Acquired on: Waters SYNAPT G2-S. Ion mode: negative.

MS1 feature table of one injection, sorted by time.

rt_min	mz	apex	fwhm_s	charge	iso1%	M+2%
3.93	485.348	2.4e2	216	-	-	-
3.93	569.302	2.3e2	67	-	-	-
3.93	201.113	2.0e2	331	-	-	-
3.93	295.157	2.0e2	168	-	-	-
3.93	441.201	2.0e2	116	-	-	-
3.93	659.404	1.8e2	55	-	-	-
3.93	199.098	1.7e2	81	-	-	-
3.93	510.312	1.6e2	20	-	-	-
3.98	379.269	3.5e2	324	-	-	-
3.98	310.930	2.5e2	125	-	-	-
3.98	383.317	2.2e2	139	-	-	-
3.98	217.111	2.0e2	67	-	-	-
3.98	229.144	2.0e2	102	-	-	-
4.03	449.293	1.9e2	41	-	-	-
4.03	616.353	1.9e2	61	-	-	-
4.03	271.192	1.8e2	23	-	-	-
4.03	224.056	1.7e2	23	-	-	-
4.03	267.233	1.6e2	44	-	-	-
4.03	323.126	1.5e2	41	-	-	-
4.03	641.428	1.4e2	44	-	-	-
4.08	519.372	3.0e2	133	-	-	-
4.08	237.089	2.9e2	23	-	-	-
4.08	101.934	2.8e2	267	-	-	-
4.08	792.493	2.8e2	108	-	-	-
4.08	371.244	2.6e2	232	-	-	-
4.08	492.345	2.3e2	61	-	-	-
4.08	251.095	2.2e2	82	-	-	-
4.08	208.987	2.2e2	90	-	-	-
4.08	950.682	2.2e2	52	-	-	-
4.08	159.894	2.1e2	177	-	-	-
4.08	322.213	2.0e2	110	-	-	-
4.08	229.952	1.8e2	41	-	-	-
4.08	285.132	1.7e2	20	-	-	-
4.08	459.327	1.6e2	43	-	-	-
4.08	223.101	1.5e2	18	-	-	-
4.13	277.181	2.5e2	99	-	-	-
4.13	353.163	2.3e2	113	-	-	-
4.13	250.146	2.0e2	69	-	-	-
4.13	278.140	1.9e2	49	-	-	-
4.13	245.086	1.3e2	26	-	-	-
4.18	343.212	3.1e2	343	-	-	-
4.18	227.128	2.9e2	29	-	-	-
4.18	344.135	2.4e2	47	-	-	-
4.18	100.926	2.3e2	50	-	-	-
4.18	473.308	2.3e2	70	-	-	-
4.18	287.186	2.1e2	75	-	-	-
4.18	179.037	2.0e2	93	-	-	-
4.18	399.276	1.8e2	55	-	-	-
4.18	311.224	1.8e2	87	-	-	-
4.18	202.030	1.7e2	70	-	-	-
4.18	295.176	1.7e2	35	-	-	-
4.18	180.078	1.6e2	18	-	-	-
4.23	962.647	3.9e2	189	1	61	-
4.23	196.062	2.3e2	75	-	-	-
4.23	225.149	2.2e2	75	-	-	-
4.23	337.171	2.2e2	35	-	-	-
4.23	1032.578	2.0e2	35	-	-	-
4.23	341.268	1.7e2	58	-	-	-
4.28	259.036	2.6e2	235	-	-	-
4.28	161.013	2.4e2	49	-	-	-
4.28	181.052	2.0e2	160	-	-	-
4.28	367.214	1.8e2	67	-	-	-
4.28	225.112	1.7e2	23	-	-	-
4.28	151.040	1.6e2	14	-	-	-
4.28	614.396	1.3e2	46	-	-	-
4.33	292.947	2.6e2	267	-	-	-
4.33	238.072	1.8e2	35	-	-	-
4.33	209.097	1.6e2	26	-	-	-
4.41	223.133	2.4e2	79	-	-	-
4.41	395.258	2.3e2	40	-	-	-
4.41	391.251	2.1e2	107	-	-	-
4.41	185.082	1.9e2	64	-	-	-
4.41	223.027	1.6e2	29	-	-	-
4.41	243.161	1.5e2	32	-	-	-
4.41	209.154	1.4e2	17	-	-	-
4.41	93.035	1.4e2	32	-	-	-
4.46	135.971	3.0e2	87	-	-	-
4.46	337.238	2.1e2	104	-	-	-
4.46	154.062	2.0e2	35	-	-	-
4.46	411.349	2.0e2	105	-	-	-
4.46	503.322	2.0e2	73	-	-	-
4.46	327.265	1.8e2	75	-	-	-
4.46	249.033	1.8e2	40	-	-	-
4.46	267.125	1.7e2	29	-	-	-
4.46	299.188	1.7e2	64	-	-	-
4.46	291.080	1.6e2	61	-	-	-
4.46	337.166	1.6e2	40	-	-	-
4.46	185.010	1.4e2	26	-	-	-
4.46	265.108	1.4e2	23	-	-	-
4.51	737.484	3.4e2	270	1	44	-
4.51	313.202	2.4e2	212	-	-	-
4.51	176.960	2.4e2	26	-	-	-
4.51	282.252	2.2e2	131	-	-	-
4.51	297.021	2.1e2	47	-	-	-
4.51	152.035	2.0e2	110	-	-	-
4.51	325.144	1.6e2	26	-	-	-
4.51	377.086	1.6e2	29	-	-	-
4.51	214.019	1.4e2	29	-	-	-
4.56	627.134	1.9e2	29	-	-	-
4.56	102.957	1.7e2	46	-	-	-
